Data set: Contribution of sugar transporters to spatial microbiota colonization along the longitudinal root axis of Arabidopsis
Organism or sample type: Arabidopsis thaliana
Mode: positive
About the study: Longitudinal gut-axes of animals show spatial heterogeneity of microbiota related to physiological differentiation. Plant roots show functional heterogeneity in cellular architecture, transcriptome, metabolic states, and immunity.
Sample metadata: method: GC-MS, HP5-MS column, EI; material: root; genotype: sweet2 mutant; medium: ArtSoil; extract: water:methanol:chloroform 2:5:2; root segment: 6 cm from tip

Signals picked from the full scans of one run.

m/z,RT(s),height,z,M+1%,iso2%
341.0,546,3.3e4,1,34,25
429.1,546,1.5e4,1,45,-
71.1,548,1.6e4,-,-,-
73.1,557,4.6e4,1,9,-
189.1,557,3.0e4,-,-,-
292.1,557,2.7e4,1,26,16
245.0,563,4.0e4,1,20,11
73.1,571,4.9e4,1,10,-
215.1,571,4.1e4,1,17,7
115.1,571,3.9e5,1,9,7
97.1,571,3.7e5,1,9,4
127.1,571,2.2e5,-,-,-
129.1,571,1.6e5,1,11,15
69.1,571,1.2e5,-,-,-
111.1,571,8.9e4,1,10,28
128.1,571,8.2e4,-,-,-
72.1,571,5.1e4,-,-,-
83.1,571,3.6e4,-,-,-
87.1,571,3.2e4,1,8,19
201.2,571,2.8e4,1,15,3
85.1,571,2.6e4,-,-,-
114.1,571,2.4e4,-,-,-
84.1,571,2.3e4,-,-,-
70.1,571,1.6e4,-,-,-
110.1,571,1.6e4,-,-,-
95.1,571,1.5e4,-,-,-
145.1,571,4.1e5,1,10,-
109.1,571,7.8e4,-,-,-
71.1,571,4.7e4,-,-,-
96.2,571,1.6e4,-,-,-
193.0,576,2.3e4,1,16,6
149.0,576,2.2e4,1,16,9
73.1,576,1.2e5,1,10,-
100.0,576,3.9e4,1,15,7
204.1,576,3.4e5,1,19,9
218.1,576,2.0e5,1,20,10
188.1,576,3.2e4,-,-,-
278.1,576,2.4e4,1,27,14
306.1,576,1.6e4,1,31,15
156.1,579,4.6e4,1,14,5
201.1,590,2.4e4,1,19,-
218.1,594,1.1e5,-,-,-
219.1,594,1.0e5,1,27,10
73.1,594,9.7e4,1,10,-
117.1,594,5.7e4,1,12,7
291.1,594,4.3e4,-,-,-
292.1,594,2.8e4,-,-,-
101.1,594,2.6e4,-,-,-
128.1,594,1.7e4,-,-,-
71.1,595,7.3e4,1,10,-
85.1,595,5.5e4,1,10,9
99.1,595,1.7e4,-,-,-
221.1,600,2.7e4,1,25,13
201.1,602,2.9e4,1,19,6
73.1,613,3.1e4,1,13,-
160.1,613,2.3e4,1,14,-
218.1,624,2.1e4,1,23,9
243.1,628,1.6e4,1,22,10
350.1,638,2.7e4,1,36,20
73.1,647,3.1e4,1,12,-
155.1,647,2.4e4,1,16,6
147.1,656,6.6e5,1,16,10
73.1,656,5.9e5,1,9,13
233.1,656,3.2e5,1,20,9
245.1,656,1.7e5,1,20,11
189.1,656,1.2e5,-,-,-
190.1,656,1.1e5,-,-,-
133.0,656,8.6e4,1,17,11
191.1,656,8.0e4,1,23,10
175.0,656,7.4e4,1,17,18
335.1,656,7.0e4,1,30,16
307.1,656,5.8e4,1,29,13
265.1,656,5.0e4,1,24,13
101.0,656,5.0e4,1,12,15
217.1,656,4.5e4,1,21,16
117.0,656,3.9e4,1,12,16
263.1,656,3.7e4,1,28,-
171.0,656,3.6e4,1,15,18
131.0,656,3.1e4,1,18,-
306.1,656,2.7e4,-,-,-
319.1,656,2.2e4,1,29,15
221.1,656,2.1e4,1,25,16
143.0,656,2.1e4,1,17,25
72.1,656,1.9e4,-,-,-
305.1,656,1.5e4,-,-,-
73.1,662,5.0e4,1,11,-
117.1,662,3.3e4,1,14,8
116.1,662,2.1e4,-,-,-
159.1,667,1.6e5,1,16,5
73.1,667,9.1e4,1,11,-
155.1,667,8.8e4,1,13,5
83.1,667,8.7e4,1,9,3
97.1,667,8.0e4,1,9,7
75.0,667,6.0e4,1,9,-
216.1,667,5.9e4,1,24,7
245.1,667,5.3e4,1,23,7
215.1,667,5.0e4,-,-,-
143.0,667,4.9e4,1,15,24
69.1,667,3.7e4,-,-,-
117.0,667,3.5e4,1,11,9
